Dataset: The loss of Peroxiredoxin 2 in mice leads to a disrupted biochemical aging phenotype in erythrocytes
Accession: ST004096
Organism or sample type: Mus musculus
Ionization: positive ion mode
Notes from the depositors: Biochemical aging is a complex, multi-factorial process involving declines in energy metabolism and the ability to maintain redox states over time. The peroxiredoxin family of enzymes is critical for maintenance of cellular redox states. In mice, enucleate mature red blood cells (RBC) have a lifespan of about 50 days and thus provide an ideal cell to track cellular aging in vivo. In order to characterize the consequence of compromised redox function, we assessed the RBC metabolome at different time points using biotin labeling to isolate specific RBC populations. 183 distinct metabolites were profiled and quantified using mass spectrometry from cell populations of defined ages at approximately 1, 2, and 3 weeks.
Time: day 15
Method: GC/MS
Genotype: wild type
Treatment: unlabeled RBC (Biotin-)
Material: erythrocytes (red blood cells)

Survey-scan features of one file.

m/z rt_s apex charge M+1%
55.1 262 6.1e5 - -
115.1 262 5.3e5 - -
193.1 262 5.0e5 1 17
101.1 262 4.9e5 - -
66.9 262 4.9e5 - -
132.1 262 4.9e5 - -
87.1 262 4.6e5 - -
61.1 262 4.0e5 1 9
52.1 262 3.7e5 - -
57.1 262 3.3e5 - -
129.0 262 3.3e5 - -
115.8 262 3.2e5 - -
146.3 262 2.8e6 - -
116.2 262 2.4e6 - -
88.1 262 1.0e6 - -
221.2 265 4.6e5 - -
72.1 267 4.3e5 - -
73.0 268 4.0e6 - -
103.0 268 6.0e5 1 7
192.1 268 5.8e5 - -
75.0 270 7.1e5 - -
160.1 270 3.8e5 1 20
188.2 281 6.9e5 1 19
70.1 281 5.5e5 - -
143.1 282 3.1e6 1 15
75.0 282 1.0e6 - -
59.1 282 3.3e5 - -
84.2 283 1.0e6 - -
197.3 283 9.6e5 - -
71.1 283 9.0e5 - -
255.3 283 4.9e5 1 23
113.0 283 3.7e5 - -
86.1 284 4.6e7 1 6
73.0 284 2.0e7 1 10
85.2 284 6.9e6 - -
77.0 284 6.7e6 1 9
198.1 284 6.3e6 1 15
58.1 284 3.8e6 - -
56.1 284 3.5e6 - -
72.1 284 3.2e6 - -
57.1 284 2.3e6 - -
70.1 284 1.9e6 - -
127.1 284 1.5e6 1 9
120.0 284 1.2e6 1 12
130.1 284 9.7e5 - -
69.1 284 8.0e5 - -
59.1 284 6.6e5 - -
76.0 284 6.4e5 - -
170.1 284 6.0e5 1 19
55.1 284 4.9e5 - -
54.1 284 3.5e5 - -
83.3 284 3.1e5 - -
114.5 285 3.2e5 - -
116.1 285 9.4e6 1 11
147.1 285 2.0e6 1 18
190.1 285 4.7e5 - -
100.1 285 3.3e5 - -
115.2 285 4.6e5 - -
170.1 286 4.2e5 - -
67.1 291 9.1e5 1 8
82.1 291 8.3e5 - -
55.1 291 7.4e5 - -
59.1 291 3.4e5 - -
83.1 291 3.4e5 - -
75.1 291 1.0e6 - -
81.1 291 6.4e5 - -
72.2 293 5.8e5 - -
188.2 293 4.5e5 1 20
143.1 293 1.7e6 1 14
70.0 293 3.9e5 - -
147.1 295 3.0e6 1 15
204.2 295 3.6e5 - -
101.1 295 3.1e5 - -
73.0 295 6.0e6 1 9
102.1 295 5.7e6 1 13
66.1 295 3.6e5 - -
59.1 295 3.6e5 - -
176.1 295 3.1e5 - -
145.8 295 2.9e5 - -
188.2 301 5.7e5 1 21
130.1 301 5.5e5 - -
174.2 301 3.4e5 1 9
158.2 305 4.5e5 1 15
191.2 308 4.4e5 - -
281.1 319 3.9e5 1 28
72.3 319 3.4e5 - -
147.1 319 1.2e6 - -
91.1 319 3.3e6 - -
92.1 319 2.0e6 1 10
148.1 319 1.2e6 - -
105.1 319 3.6e5 - -
65.1 319 3.5e5 - -
90.2 319 4.2e5 - -
77.0 319 4.2e5 - -
188.2 322 3.3e5 1 23
241.1 324 3.2e5 1 21
73.0 325 4.8e6 1 11
147.1 325 1.7e6 1 12
248.2 325 5.3e5 1 28
336.1 325 4.8e5 1 34
72.0 325 4.7e5 - -
221.2 325 1.4e6 1 26
225.2 325 3.9e5 - -
126.2 327 1.2e6 1 13
125.8 327 1.1e6 - -
71.1 327 6.5e5 - -
56.1 327 6.2e5 - -
99.1 327 5.1e5 - -
70.1 327 4.4e5 - -
84.1 327 4.1e5 1 13
221.1 334 2.0e6 - -
225.1 334 1.2e6 1 26
72.2 334 6.1e5 - -
222.2 334 5.5e5 - -
77.0 334 4.7e5 - -
73.0 334 4.3e6 1 8
248.1 334 5.4e5 1 27
223.2 334 3.8e5 - -
188.3 334 3.2e5 - -
73.0 338 4.8e6 1 9
147.1 338 2.4e6 - -
72.1 338 6.9e5 - -
192.1 338 5.4e5 1 20
148.1 338 5.1e5 - -
151.0 338 4.7e5 - -
174.1 338 4.5e5 - -
103.1 338 4.2e5 1 14
100.1 342 7.5e5 1 9
174.2 349 7.2e5 1 9
147.1 360 1.5e6 1 15
189.2 360 6.3e5 1 24
171.1 360 4.2e5 1 17
146.3 360 3.3e5 - -
170.3 368 3.8e5 - -
72.0 371 2.4e6 - -
312.1 371 8.9e5 - -
292.3 371 3.1e5 - -
297.3 371 6.6e6 - -
295.7 371 2.5e6 - -
190.2 371 1.2e6 - -
294.0 371 1.0e6 - -
282.2 371 8.8e5 - -
224.1 371 5.2e5 - -
120.0 371 4.0e5 - -
291.9 371 3.9e5 - -
130.3 371 3.5e5 - -
299.1 371 2.0e8 1 24
73.0 371 7.7e7 1 8
314.1 371 2.8e7 1 24
133.0 371 1.5e7 1 18
297.9 371 1.4e7 - -
283.1 371 1.2e7 1 24
211.0 371 1.2e7 1 14
207.1 371 1.0e7 1 26
147.1 371 8.0e6 1 14
193.0 371 7.5e6 1 20
191.0 371 7.1e6 - -
225.1 371 5.0e6 1 22
135.0 371 4.4e6 1 18
91.1 371 3.7e6 - -
131.1 371 3.6e6 - -
313.1 371 3.3e6 - -
59.1 371 2.5e6 - -
115.0 371 2.3e6 - -
205.1 371 2.3e6 - -
192.1 371 2.2e6 - -
77.1 371 2.2e6 - -
119.0 371 2.0e6 - -
189.1 371 2.0e6 - -
181.0 371 1.8e6 1 20
206.2 371 1.7e6 - -
294.5 371 1.7e6 - -
121.0 371 1.7e6 1 13
132.0 371 1.5e6 - -
269.1 371 1.5e6 1 20
221.2 371 1.5e6 - -
137.0 371 1.4e6 1 14
103.0 371 1.4e6 - -
117.0 371 1.3e6 - -
312.5 371 1.3e6 - -
151.1 371 1.3e6 1 9
105.0 371 1.1e6 - -
177.0 371 1.1e6 - -
293.4 371 1.1e6 - -
311.6 371 8.7e5 - -
165.0 371 8.5e5 - -
179.0 371 8.1e5 - -
146.4 371 7.8e5 - -
61.1 371 7.6e5 1 9
57.1 371 7.0e5 - -
167.0 371 6.9e5 1 19
58.1 371 6.4e5 - -
281.7 371 6.2e5 - -
267.1 371 6.1e5 - -
253.1 371 6.0e5 1 28
163.1 371 5.9e5 - -
183.0 371 5.9e5 1 16
145.2 371 5.8e5 - -
180.0 371 5.4e5 - -
120.1 371 5.0e5 - -
